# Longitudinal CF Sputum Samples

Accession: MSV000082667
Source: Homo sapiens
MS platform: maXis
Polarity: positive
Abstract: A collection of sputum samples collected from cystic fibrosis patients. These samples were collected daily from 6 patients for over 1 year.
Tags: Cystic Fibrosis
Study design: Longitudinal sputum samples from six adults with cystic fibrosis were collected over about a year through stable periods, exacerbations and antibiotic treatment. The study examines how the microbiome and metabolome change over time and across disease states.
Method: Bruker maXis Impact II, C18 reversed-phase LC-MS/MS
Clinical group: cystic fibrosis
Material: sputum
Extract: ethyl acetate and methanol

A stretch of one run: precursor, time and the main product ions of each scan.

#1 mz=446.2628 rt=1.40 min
#M/Z  relative abundance
72.0762  12
84.0756  19
86.0918  29
102.0518  15
129.0981  32
130.0841  20
133.0591  11
143.0832  10
147.1118  39
159.0767  10
173.1276  100
174.1318  12
185.1629  12
188.0709  29
201.1227  50
205.0914  14
229.1182  11
246.1812  43

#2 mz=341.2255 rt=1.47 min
#M/Z  relative abundance
72.0760  5
83.0543  6
84.0751  14
93.0397  10
110.0678  100
138.0659  6
185.1265  15
211.1447  5
228.2091  8
236.1797  9
250.1276  5
254.1884  6
263.1807  11
274.2144  7
276.1710  11
280.1661  18
297.1881  6
315.2030  5

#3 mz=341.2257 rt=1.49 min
#M/Z  relative abundance
70.0608  6
84.0403  6
84.0752  13
110.0675  100
111.0720  6
113.0673  5
129.0973  5
183.1499  7
185.1270  8
212.1450  7
228.2069  7
274.2068  5
276.1713  9
280.1642  18
309.1527  5

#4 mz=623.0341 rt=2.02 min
#M/Z  relative abundance
351.9602  28
393.9764  34
540.0121  100
541.0110  28
558.0168  50
623.0330  97

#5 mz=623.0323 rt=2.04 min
#M/Z  relative abundance
352.9424  18
393.9744  28
415.9731  21
455.9811  27
475.9925  25
477.9899  17
540.0068  100
541.0153  19
558.0059  19
558.0412  18
623.0303  54

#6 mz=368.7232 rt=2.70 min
#M/Z  relative abundance
70.0602  19
84.0771  34
110.0649  7
129.0986  100
130.0467  8
130.0834  12
131.0783  12
136.0717  8
159.1097  6
169.0985  11
199.1094  11
200.1387  8
225.1183  6
226.1538  53
227.1570  7
244.1674  22
254.1463  6
323.2041  7

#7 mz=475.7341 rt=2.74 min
#M/Z  relative abundance
84.0402  13
84.0746  23
102.0520  22
110.0692  45
116.0659  14
126.0497  12
129.0989  87
141.1013  12
144.0626  14
156.0747  96
157.0805  15
182.1273  12
203.0999  15
227.1028  24
235.1191  44
240.1326  38
253.1275  100
454.2290  13

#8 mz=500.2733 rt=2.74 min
#M/Z  relative abundance
84.0763  22
110.0682  10
129.0999  100
132.0988  10
155.0792  6
195.1107  8
197.1277  23
215.1392  7
222.1224  9
223.1121  6
240.1350  52
241.1321  7
243.1341  10
286.1411  11
351.1665  16
369.1773  29
370.1833  8
500.2731  13

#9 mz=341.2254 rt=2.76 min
#M/Z  relative abundance
70.0600  5
72.0761  5
83.0557  7
84.0763  19
86.0920  4
93.0399  4
110.0675  100
111.0719  5
129.1000  12
136.0721  4
175.1431  5
185.1269  19
263.1771  4
276.1722  5
280.1660  26
281.1712  5
284.1968  4
315.2042  5

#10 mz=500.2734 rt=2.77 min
#M/Z  relative abundance
84.0762  20
86.0910  10
102.0517  7
110.0671  10
129.0991  100
130.1042  9
136.0720  10
195.1119  7
197.1280  24
222.1237  15
240.1328  53
241.1394  8
243.1319  16
286.1415  15
341.1802  10
351.1700  13
369.1768  36
500.2734  14

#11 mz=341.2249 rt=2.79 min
#M/Z  relative abundance
70.0600  6
83.0566  5
84.0399  5
84.0754  8
86.0936  5
93.0414  8
110.0683  100
120.0769  5
129.0983  11
185.1280  9
236.1749  5
254.1870  4
274.2157  5
276.1684  6
280.1640  21
297.1928  8
315.2014  7
319.7217  6

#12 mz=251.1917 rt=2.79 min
#M/Z  relative abundance
84.0764  100
85.0790  6
86.0928  39
110.0688  7
111.1001  5
120.0772  10
129.0987  49
130.0840  8
147.1106  9
195.1480  6
197.1623  8
202.1568  6
243.1717  7

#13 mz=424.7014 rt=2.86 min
#M/Z  relative abundance
84.0415  11
84.0762  14
86.0919  12
102.0514  12
110.0691  19
115.0831  9
120.0778  100
121.0816  7
129.0999  25
136.0736  14
143.0783  9
158.0889  8
166.0850  13
175.1141  7
181.0964  7
255.1472  15
288.0831  7
343.2113  12

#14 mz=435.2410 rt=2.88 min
#M/Z  relative abundance
70.0604  48
74.0551  32
84.0767  31
86.0922  57
101.0658  28
110.0677  48
120.0778  27
129.0992  66
140.0682  37
169.0950  27
173.0894  32
183.1484  37
185.0900  26
203.1024  94
226.1552  47
231.0956  41
244.1659  100
325.1871  33

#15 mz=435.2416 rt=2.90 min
#M/Z  relative abundance
70.0606  39
84.0393  23
84.0764  18
86.0919  21
102.0512  21
110.0686  48
129.0995  41
140.0686  33
141.0999  19
147.1103  19
169.0959  20
183.1480  32
203.1020  100
211.1446  31
226.1566  25
231.0983  48
244.1650  70
325.1884  19

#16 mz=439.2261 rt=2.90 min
#M/Z  relative abundance
70.0602  43
72.0756  19
84.0384  13
110.0679  100
120.0782  14
129.1004  24
143.1139  13
169.0969  13
199.1063  29
215.1391  65
221.1035  17
227.1019  22
239.1142  12
267.1075  17
354.1683  23
356.1467  18
378.1416  12
396.1534  19

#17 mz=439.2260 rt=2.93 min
#M/Z  relative abundance
70.0601  31
72.0759  33
110.0679  100
129.0992  12
143.1152  28
171.1119  12
199.1067  25
215.1390  47
221.1038  17
227.1021  31
235.1174  9
239.1145  8
267.1101  13
352.1999  9
354.1734  12
356.1451  16
396.1542  17
424.1480  13

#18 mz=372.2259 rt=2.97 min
#M/Z  relative abundance
70.0598  15
72.0772  8
84.0399  14
84.0764  39
86.0911  17
102.0522  8
110.0660  17
114.0519  6
129.0986  100
130.0988  9
136.0745  12
141.0685  8
141.1005  9
158.0899  10
200.1388  7
222.1220  7
223.1101  6
240.1338  15

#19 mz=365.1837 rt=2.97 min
#M/Z  relative abundance
70.0605  24
84.0765  28
86.0922  43
91.0502  32
110.0677  16
119.0457  19
120.0793  18
124.0833  100
129.1002  40
130.0844  13
136.0735  99
137.0754  15
147.0401  13
183.1489  29
227.1140  74
281.1229  30
338.1407  15
356.1573  27

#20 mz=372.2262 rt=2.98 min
#M/Z  relative abundance
84.0402  12
84.0758  33
86.0924  36
102.0484  9
110.0674  11
113.0670  10
116.0660  9
129.1000  100
136.0708  10
157.1318  9
185.1257  9
195.1114  9
201.1226  9
222.1220  13
228.1339  11
229.1211  13
240.1335  24
260.1934  10

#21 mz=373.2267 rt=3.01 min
#M/Z  relative abundance
84.0391  10
84.0770  56
86.0924  41
110.0681  36
120.0758  10
129.1001  100
136.0713  15
147.1098  11
157.1302  9
184.0981  8
185.1251  7
186.1239  10
187.1051  10
201.1198  26
240.1329  17
244.1670  9
258.1473  13
260.1956  19

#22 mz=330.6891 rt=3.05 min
#M/Z  relative abundance
70.0595  31
84.0769  23
86.0923  39
88.0347  15
110.0673  18
112.0838  11
120.0779  100
129.1002  42
136.0735  21
140.0801  11
155.0795  10
156.0998  13
173.1267  10
197.1041  24
201.1225  41
214.1330  12
229.1549  12
268.1365  16

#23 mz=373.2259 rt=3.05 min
#M/Z  relative abundance
70.0599  9
84.0382  8
84.0765  81
86.0915  57
102.0513  12
110.0691  20
116.0692  11
120.0787  14
129.0996  100
130.0836  9
136.0747  11
141.0984  10
157.1309  9
197.1275  9
201.1227  30
240.1352  19
243.1745  9
260.2042  11

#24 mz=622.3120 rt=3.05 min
#M/Z  relative abundance
70.0610  26
86.0917  20
129.0984  27
136.0750  16
166.0871  12
197.1290  10
203.1018  100
204.1035  11
215.1358  18
216.0962  16
217.0852  11
231.0985  38
244.0917  12
332.1511  15
393.9814  12
455.2243  12
477.9924  15
540.0018  23

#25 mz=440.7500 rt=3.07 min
#M/Z  relative abundance
70.0605  58
72.0758  16
84.0398  21
84.0770  69
86.0918  59
102.0511  16
110.0672  90
120.0778  28
129.0995  100
136.0723  21
141.1016  13
167.0887  23
169.0963  16
185.0911  16
195.0851  17
213.0843  33
215.1363  25
308.1730  27

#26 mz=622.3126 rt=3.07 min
#M/Z  relative abundance
70.0597  44
84.0410  15
84.0753  13
86.0925  36
102.0493  23
120.0780  18
129.0618  14
129.0988  33
200.1322  15
203.1008  100
204.1058  15
215.1361  13
231.0972  29
240.1357  16
245.0836  18
359.1626  17
368.1929  16
540.0086  19

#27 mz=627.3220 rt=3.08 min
#M/Z  relative abundance
70.0595  12
84.0762  14
110.0669  14
129.1004  100
130.1013  12
183.1470  12
185.0918  21
216.1336  26
313.1893  34
377.2040  18
442.2317  12
465.2122  13
466.1955  14
483.2248  29
561.2947  36
562.2910  14
580.2736  15
627.3253  16

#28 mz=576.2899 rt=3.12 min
#M/Z  relative abundance
70.0611  11
84.0761  12
86.0922  15
110.0683  100
129.0983  24
130.0827  14
147.1111  15
183.1117  9
213.0857  13
234.1418  20
314.1357  9
320.1720  21
321.1767  21
348.1669  37
371.1578  14
456.2483  10
560.2464  8
576.2912  13

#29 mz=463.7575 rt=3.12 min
#M/Z  relative abundance
70.0608  29
84.0777  13
86.0924  33
102.0515  11
110.0667  15
112.0852  9
120.0777  12
129.1000  20
173.0893  12
173.1274  12
201.0854  12
202.0838  8
209.1388  11
215.1386  100
216.1401  11
340.1665  18
357.1932  13
366.1761  7

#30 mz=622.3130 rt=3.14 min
#M/Z  relative abundance
70.0603  19
84.0776  9
86.0915  6
101.0678  8
104.0518  6
129.0996  21
159.0749  11
203.1018  100
204.1013  7
217.0856  7
229.1177  8
230.1120  13
231.0967  21
240.1340  10
246.1114  10
359.1568  6
540.0137  10
601.2929  6

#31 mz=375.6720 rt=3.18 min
#M/Z  relative abundance
70.0611  21
72.0760  15
84.0406  14
84.0759  57
86.0923  53
88.0341  25
102.0531  19
104.0488  17
110.0678  41
120.0794  20
129.0995  100
136.0734  11
147.1091  13
185.0537  19
203.0649  11
219.1154  11
240.1348  20
260.1977  17

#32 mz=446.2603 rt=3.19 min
#M/Z  relative abundance
70.0600  59
72.0763  25
84.0406  14
84.0754  18
86.0917  43
102.0497  14
110.0673  24
120.0768  59
129.0999  29
173.1277  13
183.1110  13
188.1014  32
189.0851  13
198.0864  42
201.0873  13
203.1019  100
216.0962  20
219.1478  16

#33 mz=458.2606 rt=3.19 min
#M/Z  relative abundance
70.0600  36
72.0753  8
84.0388  11
84.0760  11
86.0914  17
120.0739  6
129.0993  16
130.0824  17
136.0732  18
173.1253  7
197.1261  6
201.1192  6
215.1385  100
216.1432  19
226.1198  6
229.1519  8
230.0779  7
272.1617  16

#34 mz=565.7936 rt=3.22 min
#M/Z  relative abundance
70.0604  52
84.0399  18
84.0762  29
86.0922  100
101.0672  19
102.0524  20
104.0512  16
110.0680  48
120.0782  39
129.0993  56
136.0733  41
156.0747  21
173.1289  26
183.1125  16
187.1068  25
226.1177  24
386.1794  22
515.2194  16

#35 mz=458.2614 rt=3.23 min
#M/Z  relative abundance
70.0602  26
72.0761  11
84.0385  5
84.0768  7
86.0930  22
102.0517  5
110.0677  9
129.0997  22
132.0980  6
136.0727  6
143.1169  8
155.0771  11
201.1224  11
215.1382  100
216.1422  18
217.1165  8
229.1549  13
272.1603  18

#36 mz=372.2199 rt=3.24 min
#M/Z  relative abundance
70.0596  25
72.0767  6
84.0391  6
84.0766  30
86.0918  58
87.0504  7
87.0964  5
110.0674  13
120.0784  10
128.1044  9
129.0994  100
130.1046  6
173.1264  71
174.1349  7
186.1222  22
229.1545  51
243.1369  5
297.1613  5

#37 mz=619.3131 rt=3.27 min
#M/Z  relative abundance
70.0597  21
86.0917  16
129.1006  17
150.0560  16
157.0949  22
167.0798  19
185.0912  40
189.0856  18
201.1244  19
233.0945  23
251.1068  38
268.1288  39
269.1307  14
286.1407  21
338.1409  14
417.1802  14
435.1931  100
436.1940  19

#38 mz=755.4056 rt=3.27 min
#M/Z  relative abundance
70.0598  15
101.0678  12
200.1011  19
214.1187  17
230.1117  100
314.1494  19
325.1529  23
327.2060  12
343.1973  29
385.2211  34
396.1878  14
398.2439  19
413.2152  27
427.2314  15
498.3018  16
509.2707  12
526.2977  22
755.4092  15

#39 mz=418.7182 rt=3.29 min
#M/Z  relative abundance
70.0605  17
84.0393  12
84.0766  13
86.0919  46
101.0674  15
102.0527  9
110.0679  10
112.0843  12
120.0779  22
129.0997  34
142.1206  20
143.1167  26
157.1315  9
172.0706  20
187.1433  100
201.1208  13
229.1203  9
305.1600  13

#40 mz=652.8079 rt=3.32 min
#M/Z  relative abundance
84.0765  15
86.0936  9
102.0509  21
120.0791  12
129.0997  100
130.0825  15
130.1024  15
147.1124  21
213.0850  16
226.1187  21
227.1192  8
244.1326  13
258.1446  14
276.1568  15
332.1281  8
344.1282  18
415.1648  14
544.2051  21

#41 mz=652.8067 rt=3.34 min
#M/Z  relative abundance
84.0759  22
86.0925  14
102.0494  9
129.0999  100
130.0840  9
147.1107  14
213.0863  30
215.1397  10
226.1172  35
243.1348  8
244.1291  13
258.1455  8
276.1566  12
344.1285  17
415.1649  14
516.2070  8
544.2081  12
652.8016  10

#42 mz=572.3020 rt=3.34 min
#M/Z  relative abundance
70.0608  31
72.0768  21
74.0556  17
84.0766  18
86.0922  41
102.0515  16
129.0994  100
136.0733  20
140.0674  17
173.1270  40
185.0897  18
187.1066  53
201.1226  50
203.1019  72
215.1393  28
217.0815  17
231.0962  31
442.2327  20

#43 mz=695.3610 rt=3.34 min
#M/Z  relative abundance
70.0598  21
104.0465  10
110.0682  100
129.0985  11
141.0996  14
169.0969  26
187.1051  12
215.1398  75
216.0993  20
217.1166  17
229.1560  20
244.0933  14
267.1089  10
300.1397  13
481.2132  41
482.2234  10
496.2559  10
695.3685  15

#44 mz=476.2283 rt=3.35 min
#M/Z  relative abundance
70.0600  36
84.0412  13
84.0770  26
86.0918  88
102.0515  21
120.0771  14
129.0999  100
157.0980  16
157.1313  48
159.0742  15
185.1277  31
187.0703  14
187.1427  24
197.1296  23
201.1222  40
215.1385  34
231.0972  16
286.1397  16

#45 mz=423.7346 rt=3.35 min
#M/Z  relative abundance
70.0598  66
72.0772  16
84.0405  29
84.0761  32
86.0915  56
102.0520  27
110.0673  100
115.0838  27
120.0783  41
129.0991  68
136.0724  53
197.1262  23
215.1396  38
227.1045  21
253.1653  15
267.1105  13
381.2258  38
399.2366  41

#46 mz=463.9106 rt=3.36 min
#M/Z  relative abundance
70.0602  34
72.0758  13
84.0392  12
86.0922  46
102.0507  20
110.0677  100
112.0838  15
120.0776  14
129.0998  24
136.0738  29
199.1072  16
201.1215  32
215.1386  54
227.1028  17
253.1660  22
267.1110  17
356.1455  13
454.2436  33

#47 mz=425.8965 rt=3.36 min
#M/Z  relative abundance
70.0603  39
84.0405  20
84.0766  16
86.0922  36
110.0675  100
112.0838  19
129.0995  53
136.0728  27
197.1269  23
215.1383  51
221.1031  18
227.1056  15
253.1680  21
267.1095  17
378.1418  16
381.2268  51
382.2248  19
399.2359  38

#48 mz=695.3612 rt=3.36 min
#M/Z  relative abundance
70.0596  18
86.0922  9
104.0489  11
110.0674  84
129.0994  10
136.0746  10
141.1013  11
169.0971  26
215.1388  100
216.0967  19
216.1407  20
244.0933  17
300.1374  16
313.1233  16
383.2316  12
481.2144  28
683.3800  13
695.3594  25

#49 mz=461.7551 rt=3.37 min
#M/Z  relative abundance
70.0608  29
86.0920  28
87.0512  13
102.0512  19
110.0682  100
112.0831  18
129.0986  14
136.0732  25
199.1066  13
201.1223  27
215.1389  68
216.0961  15
221.1033  14
227.1018  21
253.1656  24
267.1089  17
356.1457  16
454.2437  38

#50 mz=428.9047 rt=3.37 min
#M/Z  relative abundance
70.0605  40
72.0757  18
84.0396  27
84.0760  44
86.0919  53
102.0506  21
110.0678  100
112.0831  34
124.0849  58
129.0995  92
133.0575  29
197.1262  26
215.1386  47
221.1015  19
235.1186  18
281.1279  21
381.2245  54
399.2387  25

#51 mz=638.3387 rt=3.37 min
#M/Z  relative abundance
70.0598  28
84.0388  12
84.0760  13
86.0923  16
102.0512  18
110.0675  81
129.0996  35
136.0737  16
166.0850  13
197.1289  14
201.1228  17
215.1380  100
216.1427  16
356.1474  13
382.2106  11
399.2404  12
531.2720  18
638.3395  35

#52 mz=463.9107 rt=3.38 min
#M/Z  relative abundance
70.0602  40
72.0762  12
86.0922  31
87.0513  13
102.0518  13
110.0680  100
112.0835  23
115.0830  10
136.0738  23
199.1060  13
201.1230  24
215.1393  42
227.1013  16
253.1667  27
267.1094  12
356.1435  9
396.1524  10
454.2438  27

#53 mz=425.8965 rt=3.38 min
#M/Z  relative abundance
70.0599  31
84.0766  19
86.0920  19
110.0678  100
112.0840  19
129.1004  34
197.1284  30
199.1089  17
215.1380  57
221.1035  17
227.1021  21
253.1675  20
267.1079  20
353.2314  16
356.1469  15
381.2264  63
382.2266  16
399.2358  39

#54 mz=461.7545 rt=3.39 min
#M/Z  relative abundance
70.0598  38
72.0757  14
86.0915  47
110.0676  100
112.0837  22
129.1003  23
136.0735  25
165.0533  16
201.1221  32
215.1384  65
216.0981  16
221.1041  15
227.1030  12
253.1668  35
267.1083  17
356.1455  15
396.1538  13
454.2408  33

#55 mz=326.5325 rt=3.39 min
#M/Z  relative abundance
70.0604  43
84.0767  15
86.0923  100
102.0516  7
110.0667  59
120.0772  15
127.0844  7
129.1002  48
155.0798  22
156.0749  65
159.0755  7
187.0697  11
199.1795  16
200.1367  9
215.1389  8
231.1235  9
284.1251  13
300.1582  11

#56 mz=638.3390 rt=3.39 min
#M/Z  relative abundance
70.0606  33
84.0750  12
86.0907  13
102.0508  18
110.0676  78
129.0983  24
136.0741  18
201.1221  10
215.1387  100
216.1422  18
244.1298  10
263.1391  10
356.1434  12
399.2360  16
531.2705  10
548.2794  12
569.3505  10
638.3384  25

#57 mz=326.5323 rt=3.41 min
#M/Z  relative abundance
70.0601  60
84.0765  24
86.0916  100
102.0517  10
110.0671  83
120.0783  20
127.0849  15
129.1000  58
130.0857  8
136.0737  11
155.0798  30
156.0751  76
159.0741  21
187.0698  26
199.1815  11
200.1391  9
215.1388  9
284.1263  23

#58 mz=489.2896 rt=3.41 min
#M/Z  relative abundance
70.0600  16
84.0407  17
84.0764  20
86.0916  78
101.0668  18
102.0507  19
110.0671  26
129.0996  55
130.0464  34
147.0744  35
155.0782  14
156.0754  20
183.1118  27
201.1225  100
215.1396  18
229.1194  38
243.1346  21
284.1246  23

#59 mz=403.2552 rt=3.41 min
#M/Z  relative abundance
70.0604  24
84.0402  14
84.0752  21
86.0922  100
87.0935  14
110.0658  16
120.0784  27
129.0985  54
132.0989  19
136.0730  18
143.1175  35
157.1321  15
159.0730  14
173.1268  61
187.1427  15
201.1235  21
215.1434  18
272.1621  22

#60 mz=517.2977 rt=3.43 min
#M/Z  relative abundance
70.0606  27
84.0386  20
84.0775  21
86.0920  100
110.0671  23
120.0773  33
129.1002  64
136.0731  35
155.1158  23
173.1272  27
184.0708  25
202.0825  28
215.1389  21
240.1336  20
269.1613  28
287.1721  29
297.1557  22
315.1689  23

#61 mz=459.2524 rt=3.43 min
#M/Z  relative abundance
72.0760  29
84.0397  18
84.0757  23
86.0915  100
101.0675  23
110.0681  25
120.0775  36
129.0997  40
132.0982  36
136.0725  20
144.0638  22
173.1275  25
199.1066  16
201.1245  42
229.1186  21
233.1524  21
240.1333  19
359.1617  21

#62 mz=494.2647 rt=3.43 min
#M/Z  relative abundance
70.0603  16
84.0759  19
86.0923  100
120.0779  35
129.1001  52
136.0735  45
166.0843  49
183.1102  26
188.0998  20
201.1231  17
211.1048  19
216.0962  24
228.1353  24
267.1364  34
268.1391  18
318.1479  22
363.1661  23
399.2380  17

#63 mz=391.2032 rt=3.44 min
#M/Z  relative abundance
70.0598  12
84.0753  7
86.0925  21
104.0491  22
110.0686  20
120.0781  19
124.0839  9
127.0836  100
129.0997  26
132.0990  16
136.0714  20
143.1154  28
175.0880  49
189.1230  12
203.0827  12
229.1544  28
230.1566  8
330.1492  9

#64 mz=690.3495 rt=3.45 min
#M/Z  relative abundance
70.0605  18
86.0925  12
157.0956  21
157.1329  35
167.0800  12
169.0952  14
185.0926  31
185.1275  52
189.0854  19
233.0953  17
251.1055  40
256.1304  13
268.1302  35
286.1395  17
338.1413  11
435.1923  100
436.1961  24
506.2306  20

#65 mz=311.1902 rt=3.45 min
#M/Z  relative abundance
70.0596  19
86.0922  64
110.0682  100
111.0703  11
120.0779  11
129.0992  9
136.0838  6
138.0652  8
157.1313  21
162.1013  21
166.0614  22
181.1072  20
207.1230  23
209.1031  26
219.0904  6
235.1186  54
236.1178  8
287.1514  6

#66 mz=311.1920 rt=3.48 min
#M/Z  relative abundance
70.0605  12
72.0759  7
84.0761  7
86.0920  56
110.0683  100
111.0696  6
120.0776  6
129.0990  18
136.0755  11
138.0636  7
157.1319  24
162.1015  20
166.0590  29
181.1080  20
207.1238  18
209.1029  20
235.1179  55
236.1204  7

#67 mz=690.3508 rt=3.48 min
#M/Z  relative abundance
70.0597  10
157.0948  15
157.1324  20
167.0804  11
185.0915  33
185.1278  45
189.0856  14
233.0958  19
251.1068  38
256.1297  11
256.1667  11
268.1300  32
286.1396  17
338.1391  15
435.1916  100
436.1947  20
437.1917  11
506.2296  19

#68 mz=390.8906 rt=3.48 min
#M/Z  relative abundance
70.0606  28
72.0754  19
74.0561  20
84.0406  17
84.0758  91
86.0912  44
102.0506  24
110.0679  16
120.0628  39
124.0841  62
129.1002  100
136.0731  78
183.1484  22
209.1021  22
229.1550  79
232.1385  16
235.1193  26
281.1280  30

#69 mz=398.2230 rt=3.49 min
#M/Z  relative abundance
84.0398  6
86.0924  91
110.0681  100
111.0705  11
120.0773  8
129.0987  11
167.0901  16
178.1325  15
195.0861  13
199.1795  7
223.1521  9
224.1127  18
234.0998  9
251.1511  8
252.1095  31
253.1123  8
337.1984  20
365.1951  15

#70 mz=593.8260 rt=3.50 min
#M/Z  relative abundance
70.0592  21
84.0405  50
84.0762  88
86.0916  47
101.0671  32
102.0505  25
118.0823  26
129.0991  65
171.1128  20
183.1121  58
212.1035  20
213.0858  21
229.1177  100
242.1502  32
370.2473  21
406.7354  20
455.3328  30
483.3319  35

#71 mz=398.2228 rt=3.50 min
#M/Z  relative abundance
86.0919  71
110.0676  100
111.0739  5
120.0792  9
129.0999  6
136.0770  5
167.0902  14
178.1342  13
195.0865  10
199.1808  12
223.1545  15
224.1133  30
234.0987  12
251.1499  7
252.1095  50
253.1100  9
337.2007  30
365.1940  25

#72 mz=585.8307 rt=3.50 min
#M/Z  relative abundance
70.0602  24
72.0761  9
84.0771  27
86.0918  31
120.0758  13
124.0843  27
129.0993  100
136.0736  21
201.1197  12
215.1368  12
247.1442  11
264.1707  10
281.1227  11
292.1663  11
451.2259  10
463.2672  12
479.2254  10
548.2877  18

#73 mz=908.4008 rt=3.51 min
#M/Z  relative abundance
185.0896  4
204.0964  7
213.0862  14
215.1378  6
223.1078  22
251.1031  19
270.1116  10
319.1252  11
380.1458  35
381.1540  5
398.1685  10
399.1466  5
416.1787  100
417.1814  17
493.2322  6
529.2623  9
530.2660  4
908.3976  5

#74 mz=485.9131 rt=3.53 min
#M/Z  relative abundance
70.0601  26
84.0406  17
84.0764  37
86.0915  100
102.0516  17
110.0686  25
120.0784  53
129.0990  63
130.0826  41
136.0744  29
147.1107  38
166.0839  20
197.1273  29
198.1229  16
217.0810  26
260.1960  30
326.1470  18
484.3124  53
